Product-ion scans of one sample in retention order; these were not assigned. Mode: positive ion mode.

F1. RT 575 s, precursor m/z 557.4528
mz=557.4459 height=100, mz=59.0495 height=24, mz=122.1109 height=21, mz=111.9902 height=21, mz=307.8347 height=21, mz=95.8944 height=19

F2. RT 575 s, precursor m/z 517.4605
mz=81.0702 height=100, mz=95.0856 height=93, mz=67.0547 height=59, mz=109.1011 height=47, mz=69.0703 height=40, mz=83.0858 height=36, mz=121.1010 height=34, mz=93.0700 height=33, mz=107.0855 height=26, mz=97.1012 height=24, mz=123.1166 height=22, mz=135.1165 height=22, mz=119.0854 height=19, mz=55.0548 height=19, mz=133.1008 height=18, mz=57.0704 height=18, mz=149.1320 height=17, mz=79.0546 height=15, mz=147.1163 height=14, mz=71.0858 height=13, mz=105.0698 height=13, mz=163.1476 height=11, mz=137.1318 height=11, mz=161.1320 height=10, mz=145.1007 height=10, mz=91.0544 height=9, mz=263.2353 height=8, mz=97.0648 height=8, mz=85.1013 height=8, mz=175.1476 height=8, mz=131.0853 height=7, mz=85.0650 height=7, mz=173.1318 height=6, mz=111.0804 height=6, mz=159.1162 height=6, mz=499.4476 height=6

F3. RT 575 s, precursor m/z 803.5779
mz=803.5785 height=100, mz=290.1485 height=62, mz=147.0414 height=51, mz=270.1226 height=7, mz=289.1407 height=6, mz=537.2836 height=5, mz=291.1526 height=4, mz=452.3637 height=4, mz=536.4200 height=4, mz=134.0337 height=1

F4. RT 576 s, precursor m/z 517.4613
mz=81.0703 height=100, mz=95.0858 height=92, mz=67.0548 height=67, mz=109.1013 height=44, mz=69.0704 height=42, mz=83.0859 height=36, mz=93.0702 height=33, mz=121.1012 height=31, mz=107.0857 height=28, mz=97.1014 height=27, mz=135.1167 height=24, mz=55.0549 height=23, mz=123.1168 height=23, mz=119.0856 height=21, mz=57.0705 height=21, mz=79.0547 height=19, mz=262.2524 height=18, mz=133.1011 height=16, mz=149.1322 height=15, mz=71.0860 height=14, mz=105.0701 height=14, mz=147.1166 height=12, mz=91.0545 height=10, mz=137.1322 height=10, mz=131.0855 height=9, mz=161.1322 height=9, mz=97.0651 height=8, mz=163.1482 height=8, mz=85.1016 height=8, mz=145.1009 height=8, mz=96.0892 height=8, mz=111.0806 height=8, mz=159.1165 height=7, mz=111.1169 height=7, mz=82.0738 height=7, mz=263.2346 height=6

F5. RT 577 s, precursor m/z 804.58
mz=290.1479 height=100, mz=804.5803 height=93, mz=147.0412 height=82, mz=291.1515 height=22, mz=289.1409 height=8, mz=148.0445 height=7, mz=536.4186 height=6, mz=270.1215 height=6, mz=452.3601 height=5, mz=134.0336 height=4, mz=537.4238 height=4, mz=537.2823 height=3, mz=538.2841 height=3, mz=453.3668 height=2

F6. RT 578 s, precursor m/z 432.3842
mz=165.0909 height=100, mz=166.0944 height=66, mz=164.0832 height=35, mz=167.0965 height=14, mz=57.0706 height=11, mz=206.1256 height=8, mz=205.1226 height=7, mz=71.0862 height=7, mz=178.0944 height=4, mz=167.0707 height=4, mz=192.1097 height=4, mz=177.0908 height=4, mz=136.0883 height=3, mz=85.1017 height=3, mz=163.1123 height=3, mz=69.0705 height=3, mz=191.1070 height=3, mz=432.3898 height=3, mz=207.1277 height=3, mz=164.1155 height=3, mz=81.0704 height=3, mz=83.0860 height=3, mz=149.0963 height=3, mz=95.0859 height=2, mz=58.0739 height=2, mz=150.0998 height=2

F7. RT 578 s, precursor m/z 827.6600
mz=199.1118 height=100, mz=165.0910 height=65, mz=217.1223 height=30, mz=203.1068 height=21, mz=200.1151 height=20, mz=395.2210 height=10, mz=427.3573 height=10, mz=166.0948 height=9, mz=661.5175 height=9, mz=413.2322 height=7, mz=367.2274 height=7, mz=662.5221 height=7, mz=218.1262 height=7, mz=679.5309 height=7, mz=81.0704 height=6, mz=383.2225 height=6, mz=63.9040 height=6, mz=189.0913 height=5, mz=149.0956 height=5, mz=680.5332 height=5, mz=185.0964 height=4, mz=63.9077 height=4, mz=428.3611 height=4, mz=396.2246 height=4, mz=69.0704 height=3, mz=204.1098 height=3, mz=643.5031 height=3, mz=83.0859 height=3, mz=401.2322 height=3, mz=191.1067 height=3, mz=95.0860 height=3, mz=205.1224 height=3, mz=67.0548 height=3, mz=385.2380 height=3, mz=121.1011 height=3, mz=85.0652 height=3

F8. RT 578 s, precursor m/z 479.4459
mz=95.0859 height=100, mz=81.0704 height=79, mz=109.1014 height=74, mz=83.0860 height=73, mz=97.1015 height=47, mz=69.0705 height=40, mz=67.0549 height=37, mz=121.1013 height=34, mz=123.1170 height=28, mz=55.0549 height=27, mz=135.1167 height=22, mz=57.0706 height=20, mz=93.0703 height=12, mz=149.1327 height=12, mz=71.0861 height=12, mz=71.0497 height=11, mz=107.0858 height=11, mz=179.1795 height=11, mz=85.1016 height=8, mz=79.0546 height=8, mz=111.1170 height=8, mz=111.0805 height=8, mz=97.0651 height=5, mz=247.2409 height=4, mz=137.1327 height=4, mz=125.0958 height=4, mz=101.0964 height=3, mz=99.0809 height=3, mz=96.0890 height=3, mz=177.1645 height=3, mz=113.0966 height=3, mz=59.0496 height=2, mz=85.0652 height=2, mz=433.8395 height=2, mz=88.0128 height=2, mz=101.9286 height=2

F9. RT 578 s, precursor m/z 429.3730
mz=165.0910 height=100, mz=57.0706 height=16, mz=163.1117 height=15, mz=71.0861 height=13, mz=205.1223 height=13, mz=177.0910 height=13, mz=191.1067 height=12, mz=149.0960 height=9, mz=164.0832 height=8, mz=85.1016 height=8, mz=175.1118 height=5, mz=219.1382 height=5, mz=95.0858 height=5, mz=81.0703 height=4, mz=109.1014 height=4, mz=166.0943 height=4, mz=69.0706 height=4, mz=201.1271 height=3, mz=187.1124 height=3, mz=83.0859 height=3, mz=139.0755 height=3, mz=177.1274 height=3, mz=137.0959 height=2, mz=173.1325 height=2, mz=97.1013 height=2

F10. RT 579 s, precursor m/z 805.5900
mz=147.0417 height=100, mz=290.1487 height=97, mz=805.5864 height=77, mz=291.1521 height=53, mz=148.0450 height=21, mz=289.1411 height=9, mz=292.1556 height=8, mz=537.4220 height=8, mz=134.0339 height=5, mz=452.3621 height=5, mz=453.3677 height=5, mz=538.2855 height=4, mz=270.1236 height=4, mz=64.0939 height=3, mz=538.4219 height=3, mz=536.4208 height=3, mz=537.2830 height=2

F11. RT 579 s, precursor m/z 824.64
mz=199.1118 height=100, mz=165.0911 height=60, mz=217.1224 height=32, mz=203.1068 height=19, mz=661.5190 height=12, mz=395.2219 height=10, mz=383.2189 height=8, mz=679.5314 height=7, mz=200.1153 height=7, mz=81.0704 height=6, mz=427.3563 height=6, mz=413.2316 height=6, mz=185.0966 height=5, mz=367.2258 height=5, mz=175.0755 height=4, mz=67.0549 height=4, mz=149.0963 height=4, mz=189.0909 height=4, mz=401.2310 height=4, mz=95.0859 height=4, mz=166.0945 height=4, mz=191.1064 height=4, mz=109.1018 height=4, mz=83.0862 height=4, mz=69.0705 height=2, mz=201.1283 height=2, mz=205.1227 height=2, mz=177.0913 height=2, mz=662.5200 height=2, mz=385.2391 height=2

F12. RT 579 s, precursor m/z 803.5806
mz=803.5792 height=100, mz=290.1486 height=70, mz=147.0415 height=62, mz=289.1401 height=7, mz=291.1523 height=6, mz=452.3611 height=5, mz=536.4193 height=5, mz=537.2827 height=5, mz=134.0339 height=4, mz=270.1241 height=2, mz=148.0454 height=2, mz=537.4262 height=2, mz=231.1379 height=1

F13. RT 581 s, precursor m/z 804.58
mz=290.1487 height=100, mz=804.5829 height=90, mz=147.0416 height=88, mz=291.1522 height=20, mz=289.1409 height=9, mz=536.4221 height=9, mz=148.0450 height=8, mz=452.3622 height=7, mz=537.2843 height=6, mz=537.4206 height=5, mz=134.0342 height=4, mz=270.1235 height=3, mz=538.2874 height=3

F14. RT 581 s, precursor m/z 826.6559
mz=199.1117 height=100, mz=165.0910 height=62, mz=217.1222 height=31, mz=203.1066 height=21, mz=395.2208 height=13, mz=661.5189 height=12, mz=427.3566 height=11, mz=64.0638 height=10, mz=200.1152 height=9, mz=413.2325 height=8, mz=679.5320 height=7, mz=383.2209 height=7, mz=81.0704 height=6, mz=367.2257 height=6, mz=185.0952 height=5, mz=166.0946 height=5, mz=149.0965 height=5, mz=189.0911 height=5, mz=175.0754 height=4, mz=662.5210 height=4, mz=218.1257 height=4, mz=151.0756 height=4, mz=177.0914 height=4, mz=181.1223 height=4, mz=401.2330 height=4, mz=680.5342 height=3, mz=107.0858 height=3, mz=95.0861 height=3, mz=205.1225 height=3, mz=191.1074 height=3, mz=385.2360 height=3, mz=69.0704 height=3, mz=97.1016 height=3, mz=111.1173 height=2, mz=123.1163 height=2

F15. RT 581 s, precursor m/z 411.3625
mz=83.0860 height=100, mz=97.0652 height=50, mz=69.0705 height=41, mz=109.0651 height=35, mz=411.3620 height=33, mz=81.0704 height=26, mz=55.0550 height=25, mz=57.0706 height=21, mz=95.0859 height=16, mz=71.0861 height=16, mz=97.1015 height=15, mz=161.0960 height=11, mz=135.1168 height=10, mz=109.1013 height=10, mz=175.1117 height=9, mz=163.1481 height=8, mz=107.0858 height=7, mz=149.1324 height=7, mz=85.1016 height=7, mz=121.1013 height=7, mz=93.0702 height=6, mz=163.1115 height=6, mz=177.1640 height=5, mz=149.0959 height=5, mz=123.1170 height=5, mz=83.0497 height=5, mz=275.2740 height=5, mz=123.0807 height=4, mz=157.1010 height=3, mz=111.1170 height=3, mz=133.1010 height=3, mz=67.0548 height=3, mz=119.0855 height=3, mz=84.0894 height=3, mz=147.1169 height=3, mz=145.1012 height=3

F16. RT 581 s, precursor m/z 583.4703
mz=583.4726 height=100, mz=89.0601 height=40, mz=476.8607 height=29, mz=415.7501 height=29, mz=322.3971 height=29, mz=409.0132 height=28, mz=176.2253 height=26, mz=64.9164 height=23, mz=109.9794 height=22

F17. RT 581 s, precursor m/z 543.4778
mz=81.0704 height=100, mz=95.0859 height=92, mz=67.0549 height=68, mz=109.1014 height=52, mz=121.1013 height=39, mz=69.0705 height=37, mz=93.0703 height=34, mz=83.0860 height=32, mz=107.0858 height=27, mz=135.1169 height=27, mz=123.1170 height=25, mz=97.1016 height=21, mz=55.0549 height=21, mz=133.1012 height=20, mz=79.0548 height=18, mz=119.0857 height=18, mz=147.1169 height=16, mz=149.1325 height=15, mz=105.0702 height=14, mz=161.1324 height=13, mz=57.0706 height=12, mz=91.0546 height=11, mz=145.1012 height=11, mz=163.1482 height=11, mz=137.1326 height=10, mz=131.0856 height=10, mz=159.1168 height=9, mz=175.1482 height=8, mz=97.0652 height=8, mz=71.0861 height=8, mz=173.1327 height=7, mz=111.0807 height=7, mz=263.2365 height=7, mz=111.1169 height=6, mz=187.1481 height=5, mz=85.0653 height=5

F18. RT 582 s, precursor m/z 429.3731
mz=165.0911 height=100, mz=57.0706 height=18, mz=163.1118 height=16, mz=71.0862 height=15, mz=205.1224 height=14, mz=177.0912 height=14, mz=191.1068 height=13, mz=149.0962 height=10, mz=85.1018 height=7, mz=164.0833 height=7, mz=95.0860 height=6, mz=219.1378 height=5, mz=175.1119 height=5, mz=81.0704 height=5, mz=166.0945 height=5, mz=69.0705 height=5, mz=109.1012 height=4, mz=83.0859 height=3, mz=201.1277 height=3, mz=187.1116 height=3, mz=159.1169 height=3, mz=97.1017 height=3, mz=173.1323 height=3, mz=137.0964 height=2, mz=67.0548 height=2, mz=233.1536 height=2, mz=189.1276 height=2

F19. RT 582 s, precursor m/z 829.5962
mz=204.1122 height=100, mz=467.3495 height=45, mz=829.5974 height=31, mz=468.3574 height=28, mz=365.1722 height=23, mz=648.4711 height=10, mz=147.0414 height=8, mz=205.1159 height=7, mz=423.2129 height=7, mz=285.1116 height=6, mz=81.0703 height=4, mz=69.0706 height=4, mz=181.1227 height=4, mz=379.1875 height=3, mz=199.1122 height=3, mz=243.1005 height=3, mz=439.3566 height=3, mz=649.4790 height=2, mz=469.3641 height=2, mz=535.3400 height=2, mz=151.0746 height=2, mz=200.1159 height=2

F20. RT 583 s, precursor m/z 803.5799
mz=803.5798 height=100, mz=290.1489 height=34, mz=147.0417 height=26, mz=356.1595 height=20, mz=452.3626 height=16, mz=622.4568 height=8, mz=623.4622 height=5, mz=537.2845 height=5, mz=289.1410 height=3, mz=204.1121 height=3, mz=291.1523 height=3, mz=536.4206 height=2, mz=357.1658 height=2, mz=451.3558 height=2, mz=453.3667 height=2, mz=507.3823 height=2, mz=563.4448 height=2, mz=134.0344 height=2, mz=270.1233 height=1, mz=633.4825 height=1

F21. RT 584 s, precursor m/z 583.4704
mz=583.4708 height=100, mz=540.2093 height=53, mz=174.0900 height=48, mz=268.7236 height=46, mz=114.8951 height=42

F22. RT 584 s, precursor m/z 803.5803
mz=803.5790 height=100, mz=356.1592 height=37, mz=452.3618 height=33, mz=290.1482 height=25, mz=147.0415 height=21, mz=622.4569 height=18, mz=623.4617 height=16, mz=453.3666 height=13, mz=357.1645 height=11, mz=204.1121 height=8, mz=537.2845 height=7, mz=291.1518 height=6, mz=451.3530 height=5, mz=624.4651 height=5, mz=328.1667 height=4, mz=507.3838 height=3, mz=563.4430 height=3, mz=538.2869 height=3, mz=241.0843 height=3, mz=297.1465 height=3, mz=166.0965 height=2, mz=356.1149 height=2, mz=452.4204 height=1, mz=228.0762 height=1, mz=81.0706 height=1, mz=508.3844 height=1, mz=148.0457 height=1, mz=356.2014 height=1, mz=358.1703 height=1, mz=633.4933 height=1, mz=186.0650 height=1, mz=452.2996 height=1, mz=229.9133 height=1, mz=669.3656 height=1, mz=67.0549 height=1, mz=564.4449 height=1

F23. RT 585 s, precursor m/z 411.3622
mz=83.0861 height=100, mz=97.0653 height=45, mz=109.0652 height=35, mz=69.0705 height=34, mz=55.0550 height=25, mz=57.0707 height=14, mz=97.1017 height=9, mz=81.0705 height=9, mz=71.0863 height=8, mz=411.3636 height=4, mz=83.0498 height=4, mz=95.0859 height=3, mz=84.0895 height=2, mz=109.1016 height=2

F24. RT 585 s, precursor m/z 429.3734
mz=165.0910 height=100, mz=57.0706 height=16, mz=163.1116 height=13, mz=205.1224 height=12, mz=71.0861 height=12, mz=177.0911 height=12, mz=191.1066 height=11, mz=149.0960 height=10, mz=164.0830 height=9, mz=85.1016 height=7, mz=95.0859 height=7, mz=175.1120 height=5, mz=109.1015 height=4, mz=81.0703 height=4, mz=219.1378 height=4, mz=69.0705 height=4, mz=166.0945 height=4, mz=83.0861 height=3, mz=139.0755 height=3, mz=201.1276 height=3, mz=137.0953 height=2, mz=187.1116 height=2, mz=97.1020 height=2, mz=189.1277 height=2, mz=55.0548 height=2, mz=311.2946 height=2, mz=173.1327 height=2

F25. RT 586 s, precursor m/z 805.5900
mz=805.5858 height=100, mz=453.3662 height=39, mz=452.3614 height=31, mz=623.4615 height=28, mz=356.1595 height=21, mz=357.1633 height=20, mz=624.4653 height=16, mz=622.4559 height=9, mz=454.3701 height=8, mz=204.1124 height=7, mz=328.1653 height=7, mz=241.0845 height=6, mz=538.2859 height=6, mz=228.0758 height=5, mz=451.3548 height=5, mz=166.0969 height=5, mz=358.1691 height=5, mz=147.0423 height=4, mz=508.3833 height=4, mz=297.1457 height=4, mz=193.0833 height=3, mz=298.1506 height=3, mz=329.1695 height=2, mz=242.0883 height=2, mz=564.4496 height=2, mz=539.2890 height=2, mz=625.4664 height=2, mz=290.1502 height=2, mz=369.1688 height=2, mz=69.0703 height=2, mz=537.2812 height=2, mz=205.1168 height=1, mz=109.1018 height=1, mz=186.0663 height=1, mz=439.2463 height=1, mz=227.0681 height=1

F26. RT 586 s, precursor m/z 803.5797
mz=803.5800 height=100, mz=452.3625 height=31, mz=622.4570 height=21, mz=356.1597 height=19, mz=451.3559 height=7, mz=204.1117 height=7, mz=623.4622 height=7, mz=453.3652 height=5, mz=537.2832 height=5, mz=297.1471 height=4, mz=328.1652 height=4, mz=241.0846 height=4, mz=166.0970 height=4, mz=507.3837 height=3, mz=411.2166 height=3, mz=193.0847 height=3, mz=357.1661 height=3, mz=563.4475 height=2, mz=228.0759 height=2, mz=147.0419 height=2, mz=369.1680 height=2, mz=633.4881 height=1, mz=439.2498 height=1, mz=290.1493 height=1, mz=227.0681 height=1, mz=229.8680 height=1, mz=186.0660 height=1, mz=185.0574 height=1, mz=594.4620 height=1, mz=494.3734 height=1

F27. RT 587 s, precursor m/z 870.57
mz=533.2556 height=100, mz=593.2766 height=93, mz=592.2687 height=37, mz=459.2181 height=18, mz=519.2393 height=10, mz=531.2401 height=8, mz=460.2252 height=8, mz=532.2459 height=5, mz=492.2532 height=4, mz=591.2603 height=4, mz=461.2332 height=3, mz=505.2204 height=3, mz=577.2451 height=3, mz=560.2415 height=3, mz=520.2448 height=3

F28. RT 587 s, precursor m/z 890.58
mz=550.2532 height=100, mz=532.2432 height=97, mz=551.2571 height=97, mz=504.2478 height=93, mz=611.2771 height=89, mz=533.2463 height=89, mz=505.2523 height=81, mz=610.2734 height=74, mz=593.2668 height=62, mz=561.2408 height=55, mz=592.2645 height=52, mz=560.2380 height=52, mz=549.2468 height=50, mz=516.2477 height=40, mz=503.2440 height=40, mz=476.2143 height=37, mz=477.2197 height=36, mz=523.2666 height=36, mz=531.2410 height=35, mz=522.2648 height=34, mz=517.2524 height=33, mz=552.2616 height=32, mz=486.2380 height=24, mz=609.2692 height=24, mz=534.2519 height=24, mz=478.2234 height=22, mz=612.2795 height=20, mz=594.2694 height=19, mz=521.2595 height=18, mz=559.2335 height=17, mz=579.2498 height=17, mz=578.2486 height=17, mz=515.2422 height=16, mz=487.2486 height=15, mz=506.2611 height=14, mz=565.2722 height=14

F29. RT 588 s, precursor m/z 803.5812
mz=803.5809 height=100, mz=452.3629 height=48, mz=356.1597 height=26, mz=622.4577 height=22, mz=623.4637 height=20, mz=453.3640 height=16, mz=451.3547 height=13, mz=204.1122 height=12, mz=357.1636 height=8, mz=328.1650 height=8, mz=241.0849 height=6, mz=624.4684 height=6, mz=228.0771 height=5, mz=537.2858 height=5, mz=166.0967 height=5, mz=369.1690 height=4, mz=297.1479 height=4, mz=193.0841 height=4, mz=563.4501 height=4, mz=507.3843 height=4, mz=147.0423 height=2, mz=186.0648 height=2, mz=564.4493 height=2, mz=227.0678 height=2, mz=508.3824 height=2, mz=594.4713 height=2, mz=411.2148 height=2, mz=481.2917 height=1, mz=439.2510 height=1, mz=434.4698 height=1, mz=607.4277 height=1, mz=386.0676 height=1, mz=760.7450 height=1, mz=237.7280 height=1, mz=205.1162 height=1, mz=82.0029 height=1

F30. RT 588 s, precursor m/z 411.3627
mz=83.0859 height=100, mz=97.0650 height=42, mz=109.0649 height=33, mz=69.0704 height=31, mz=55.0548 height=25, mz=57.0705 height=14, mz=81.0702 height=10, mz=97.1014 height=10, mz=71.0861 height=7, mz=411.3598 height=5, mz=95.0857 height=4, mz=109.1012 height=3

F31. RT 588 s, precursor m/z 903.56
mz=565.2437 height=100, mz=519.2396 height=85, mz=537.2523 height=62, mz=503.2468 height=60, mz=547.2325 height=52, mz=491.2010 height=47, mz=520.2426 height=43, mz=566.2490 height=42, mz=531.2394 height=40, mz=592.2677 height=37, mz=538.2578 height=32, mz=492.2026 height=32, mz=533.2575 height=29, mz=459.2164 height=29, mz=607.2534 height=26, mz=564.2318 height=23, mz=501.2318 height=23, mz=625.2642 height=22, mz=591.2620 height=21, mz=505.2236 height=21, mz=460.2253 height=19, mz=548.2405 height=18, mz=563.2282 height=18, mz=504.2410 height=18, mz=521.2478 height=18, mz=597.2723 height=17, mz=575.2292 height=16, mz=69.0704 height=16, mz=518.2311 height=15, mz=502.2372 height=15, mz=579.2583 height=15, mz=535.2374 height=14, mz=532.2497 height=14, mz=581.2394 height=13, mz=551.2258 height=13, mz=536.2448 height=12

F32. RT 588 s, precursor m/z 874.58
mz=594.2772 height=100, mz=595.2811 height=97, mz=534.2571 height=93, mz=535.2604 height=87, mz=593.2728 height=41, mz=533.2541 height=31, mz=596.2834 height=22, mz=536.2632 height=19, mz=461.2259 height=16, mz=460.2213 height=14, mz=462.2310 height=9, mz=521.2446 height=5, mz=520.2390 height=5, mz=459.2176 height=5, mz=592.2690 height=5, mz=493.2541 height=4, mz=463.2410 height=3, mz=492.2511 height=3, mz=519.2326 height=3, mz=494.2583 height=2, mz=579.2490 height=2, mz=69.0694 height=2, mz=522.2486 height=2, mz=578.2484 height=2, mz=567.2911 height=2, mz=506.2192 height=2

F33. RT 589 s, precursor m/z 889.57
mz=550.2537 height=100, mz=532.2433 height=100, mz=610.2744 height=84, mz=504.2487 height=81, mz=592.2642 height=68, mz=549.2487 height=63, mz=560.2377 height=59, mz=503.2445 height=54, mz=531.2399 height=51, mz=609.2706 height=48, mz=551.2587 height=46, mz=522.2635 height=40, mz=559.2343 height=34, mz=591.2606 height=30, mz=476.2144 height=30, mz=533.2471 height=29, mz=516.2483 height=29, mz=611.2778 height=28, mz=505.2541 height=25, mz=521.2593 height=24, mz=515.2440 height=24, mz=593.2661 height=21, mz=477.2201 height=20, mz=486.2415 height=19, mz=475.2102 height=19, mz=561.2410 height=18, mz=578.2489 height=17, mz=548.2410 height=14, mz=564.2691 height=13, mz=478.2284 height=13, mz=536.2398 height=13, mz=485.2332 height=13, mz=537.2443 height=12, mz=518.2288 height=12, mz=523.2659 height=11, mz=517.2479 height=9

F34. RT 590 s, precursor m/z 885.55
mz=547.2355 height=100, mz=503.2462 height=71, mz=607.2564 height=40, mz=549.2513 height=26, mz=579.2627 height=25, mz=501.2311 height=20, mz=548.2416 height=18, mz=475.2106 height=15, mz=521.2605 height=14, mz=534.2274 height=12, mz=608.2637 height=12, mz=519.2421 height=8, mz=502.2411 height=8, mz=535.2394 height=6, mz=491.2038 height=6, mz=477.2233 height=6, mz=487.2115 height=6, mz=575.2317 height=5, mz=531.2418 height=5, mz=606.2480 height=5, mz=529.2245 height=5, mz=476.2144 height=4, mz=589.2469 height=4, mz=546.2267 height=4, mz=530.2314 height=3, mz=69.0723 height=3, mz=520.2516 height=3, mz=533.2148 height=3, mz=504.2559 height=3, mz=460.2261 height=3, mz=593.2388 height=3, mz=420.2312 height=3, mz=563.2725 height=3, mz=492.2567 height=2, mz=446.2511 height=2, mz=564.2357 height=2

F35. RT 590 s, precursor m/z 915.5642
mz=549.2512 height=100, mz=577.2449 height=94, mz=531.2404 height=87, mz=609.2715 height=80, mz=591.2612 height=55, mz=608.2642 height=36, mz=637.2662 height=35, mz=532.2441 height=24, mz=592.2672 height=21, mz=535.2346 height=20, mz=475.2119 height=17, mz=548.2407 height=17, mz=550.2539 height=16, mz=578.2463 height=16, mz=503.2511 height=15, mz=533.2574 height=13, mz=476.2186 height=12, mz=610.2753 height=12, mz=459.2175 height=11, mz=69.0706 height=10, mz=607.2578 height=10, mz=559.2370 height=9, mz=593.2814 height=7, mz=638.2737 height=7, mz=521.2506 height=6, mz=547.2350 height=6, mz=519.2387 height=6, mz=477.2260 height=5, mz=536.2379 height=5, mz=487.2500 height=5, mz=515.2440 height=5, mz=460.2235 height=4, mz=290.1493 height=4, mz=83.0862 height=4, mz=563.2660 height=4, mz=485.2329 height=4

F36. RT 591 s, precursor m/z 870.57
mz=533.2562 height=100, mz=593.2773 height=92, mz=592.2695 height=35, mz=459.2188 height=19, mz=519.2400 height=10, mz=460.2255 height=9, mz=531.2408 height=8, mz=532.2468 height=5, mz=492.2535 height=5, mz=461.2336 height=3, mz=591.2615 height=3, mz=577.2457 height=3, mz=520.2451 height=3, mz=505.2208 height=3, mz=560.2422 height=3, mz=491.2463 height=2, mz=534.2597 height=2

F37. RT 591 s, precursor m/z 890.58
mz=550.2535 height=100, mz=551.2580 height=99, mz=504.2489 height=91, mz=532.2437 height=91, mz=533.2472 height=84, mz=611.2778 height=78, mz=505.2529 height=77, mz=610.2750 height=75, mz=593.2676 height=61, mz=561.2416 height=55, mz=560.2383 height=55, mz=592.2651 height=51, mz=549.2485 height=46, mz=503.2441 height=40, mz=522.2631 height=39, mz=552.2626 height=39, mz=523.2658 height=36, mz=476.2146 height=32, mz=477.2196 height=32, mz=516.2490 height=32, mz=531.2408 height=32, mz=517.2527 height=30, mz=486.2404 height=22, mz=515.2432 height=20, mz=559.2341 height=20, mz=534.2512 height=20, mz=609.2712 height=20, mz=478.2257 height=20, mz=612.2814 height=19, mz=521.2603 height=17, mz=537.2441 height=16, mz=579.2524 height=15, mz=506.2591 height=14, mz=591.2617 height=14, mz=487.2390 height=13, mz=479.2327 height=12

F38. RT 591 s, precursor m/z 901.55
mz=529.2248 height=100, mz=565.2462 height=85, mz=519.2426 height=77, mz=563.2311 height=67, mz=535.2396 height=63, mz=499.2143 height=56, mz=623.2504 height=54, mz=517.2266 height=51, mz=491.1992 height=49, mz=501.2340 height=49, mz=527.2098 height=36, mz=475.2148 height=34, mz=595.2592 height=34, mz=564.2367 height=30, mz=518.2346 height=24, mz=545.2216 height=24, mz=69.0706 height=23, mz=521.2199 height=23, mz=503.2450 height=23, mz=536.2438 height=23, mz=492.2129 height=23, mz=547.2371 height=19, mz=530.2304 height=19, mz=500.2208 height=18, mz=555.2021 height=18, mz=581.2412 height=18, mz=528.2156 height=18, mz=503.2049 height=17, mz=591.2626 height=17, mz=493.2234 height=16, mz=549.2087 height=16, mz=537.2433 height=15, mz=551.2286 height=15, mz=476.2208 height=14, mz=505.2265 height=14, mz=624.2540 height=14

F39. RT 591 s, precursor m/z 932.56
mz=547.2355 height=100, mz=548.2395 height=58, mz=607.2573 height=48, mz=537.2524 height=39, mz=503.2497 height=39, mz=565.2446 height=37, mz=575.2307 height=32, mz=519.2439 height=28, mz=593.2390 height=26, mz=625.2683 height=25, mz=538.2564 height=25, mz=566.2469 height=24, mz=608.2610 height=23, mz=504.2525 height=22, mz=531.2429 height=22, mz=579.2612 height=20, mz=520.2491 height=19, mz=501.2344 height=19, mz=635.2543 height=15, mz=576.2341 height=15, mz=475.2077 height=14, mz=626.2700 height=13, mz=549.2468 height=13, mz=594.2437 height=12, mz=534.2270 height=12, mz=636.2545 height=12, mz=491.2039 height=11, mz=521.2476 height=10, mz=69.0706 height=10, mz=597.2695 height=10, mz=532.2399 height=9, mz=653.2599 height=9, mz=529.2233 height=9, mz=530.2308 height=9, mz=505.2242 height=9, mz=502.2310 height=8

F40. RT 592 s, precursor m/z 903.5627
mz=519.2407 height=100, mz=565.2459 height=74, mz=592.2707 height=67, mz=531.2415 height=65, mz=533.2590 height=44, mz=520.2463 height=44, mz=537.2552 height=42, mz=459.2185 height=42, mz=547.2354 height=38, mz=503.2491 height=34, mz=491.2006 height=32, mz=591.2627 height=32, mz=566.2505 height=31, mz=460.2271 height=28, mz=597.2713 height=27, mz=564.2351 height=24, mz=492.2041 height=24, mz=593.2492 height=22, mz=625.2651 height=22, mz=607.2582 height=21, mz=505.2253 height=21, mz=501.2338 height=20, mz=563.2267 height=19, mz=581.2428 height=17, mz=582.2497 height=17, mz=69.0707 height=17, mz=548.2382 height=16, mz=493.2114 height=15, mz=536.2372 height=15, mz=551.2275 height=14, mz=532.2408 height=14, mz=575.2267 height=14, mz=463.2123 height=14, mz=624.2559 height=13, mz=475.2132 height=13, mz=502.2281 height=13

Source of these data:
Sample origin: Euphorbiaceae
Instrument: Q-Exactive Plus
Preparation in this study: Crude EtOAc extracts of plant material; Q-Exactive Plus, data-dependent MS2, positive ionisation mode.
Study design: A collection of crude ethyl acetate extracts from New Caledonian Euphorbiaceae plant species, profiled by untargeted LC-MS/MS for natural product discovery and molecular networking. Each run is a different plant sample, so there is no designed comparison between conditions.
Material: plant crude extract
Setting: New Caledonia
Method: Q-Exactive Plus, ddMS2, positive mode
Extract: ethyl acetate
Data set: New Caledonian Euphorbiaceae part1
Keywords: euphorbiaceae, new-caledonia
Repository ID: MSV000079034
